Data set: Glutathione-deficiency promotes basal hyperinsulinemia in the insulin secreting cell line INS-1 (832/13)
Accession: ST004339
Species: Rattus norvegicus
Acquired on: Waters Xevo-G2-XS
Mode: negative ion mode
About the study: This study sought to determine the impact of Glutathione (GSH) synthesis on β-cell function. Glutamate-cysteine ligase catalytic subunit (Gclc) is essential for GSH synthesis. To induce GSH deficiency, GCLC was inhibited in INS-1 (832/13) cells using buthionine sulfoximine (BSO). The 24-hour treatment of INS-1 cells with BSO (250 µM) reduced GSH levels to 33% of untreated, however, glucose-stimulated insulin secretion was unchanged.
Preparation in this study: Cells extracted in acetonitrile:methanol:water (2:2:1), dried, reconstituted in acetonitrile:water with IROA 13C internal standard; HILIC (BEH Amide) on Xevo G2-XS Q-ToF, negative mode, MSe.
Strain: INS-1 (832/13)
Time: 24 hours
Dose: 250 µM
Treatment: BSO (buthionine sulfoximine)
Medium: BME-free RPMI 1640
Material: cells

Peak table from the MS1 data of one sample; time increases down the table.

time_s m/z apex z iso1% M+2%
34 321.237 4.8e3 - - -
35 469.307 6.3e4 - - -
35 613.336 4.1e4 1 32 -
35 415.251 3.4e4 - - -
35 638.456 2.9e4 1 36 9
35 172.956 2.5e4 - - -
35 119.975 2.5e4 - - -
35 232.922 2.3e4 - - -
35 135.043 1.7e4 - - -
35 76.969 1.3e4 - - -
35 493.228 1.3e4 1 42 -
35 501.131 1.2e4 1 38 -
35 196.993 1.2e4 - - -
35 466.299 9.5e3 - - -
35 119.016 8.9e3 - - -
35 353.197 7.8e3 - - -
35 143.049 6.6e3 - - -
35 465.295 5.8e3 - - -
35 249.151 4.6e4 - - -
35 153.981 4.3e4 - - -
35 185.154 3.4e4 1 11 -
35 94.979 2.8e4 - - -
35 434.235 2.8e4 - - -
35 433.318 2.0e4 - - -
35 442.297 1.9e4 - - -
35 150.000 1.7e4 - - -
35 440.281 1.7e4 1 36 -
35 499.308 1.4e4 1 33 -
35 255.032 9.7e3 - - -
35 256.962 7.6e3 - - -
35 214.913 5.8e3 - - -
35 654.452 5.6e3 - - -
35 370.164 5.2e3 - - -
35 80.963 5.2e3 - - -
35 188.038 6.9e4 - - -
35 371.059 5.3e4 - - -
35 410.237 3.5e4 1 27 -
35 366.149 3.2e4 1 23 -
35 218.097 3.1e4 - - -
35 427.260 2.0e4 - - -
35 110.974 1.9e4 - - -
35 687.337 1.8e4 1 34 -
35 464.280 1.7e4 - - -
35 541.321 1.6e4 - - -
35 271.229 1.4e4 - - -
35 412.251 1.4e4 - - -
35 349.144 1.2e4 - - -
35 404.281 6.1e3 - - -
35 332.674 6.1e3 - - -
35 438.264 5.7e3 - - -
35 430.298 5.6e3 - - -
35 461.244 5.4e3 - - -
35 402.266 5.3e3 - - -
36 137.023 6.2e4 - - -
36 386.236 3.9e4 1 21 -
36 228.069 3.7e4 - - -
36 93.033 2.7e4 - - -
36 665.352 1.5e4 - - -
36 376.251 1.2e4 - - -
36 146.964 1.1e4 - - -
36 645.327 7.5e3 1 44 -
36 651.340 7.2e3 - - -
36 318.150 6.8e3 - - -
36 357.279 5.7e4 1 21 -
36 904.496 5.0e4 1 39 22
36 337.310 4.4e4 1 24 -
36 360.220 3.4e4 - - -
36 333.279 3.4e4 - - -
36 950.481 3.1e4 1 45 -
36 359.294 1.9e4 - - -
36 926.484 1.8e4 - - -
36 952.495 1.4e4 - - -
36 928.493 1.3e4 1 45 -
36 468.216 1.3e4 - - -
36 335.292 1.2e4 - - -
36 902.486 1.1e4 - - -
36 930.512 6.6e3 - - -
36 384.218 4.7e3 - - -
36 833.533 6.1e4 1 32 23
36 843.811 5.8e4 - - -
36 857.535 5.8e4 1 41 28
36 831.517 4.6e4 1 32 -
36 791.773 4.4e4 - - -
36 341.188 3.7e4 - - -
36 796.034 3.1e4 - - -
36 829.505 3.1e4 1 37 -
36 339.325 2.6e4 1 23 -
36 773.816 2.0e4 - - -
36 855.517 9.6e3 - - -
36 546.244 8.7e3 - - -
36 348.221 6.8e3 - - -
36 319.263 5.6e3 - - -
37 781.502 7.0e4 1 38 -
37 783.518 6.9e4 1 37 -
37 821.052 6.9e4 - - -
37 307.264 5.9e4 1 18 -
37 793.787 5.7e4 - - -
37 299.201 4.7e4 1 18 -
37 809.534 4.3e4 1 41 -
37 811.550 3.2e4 1 45 -
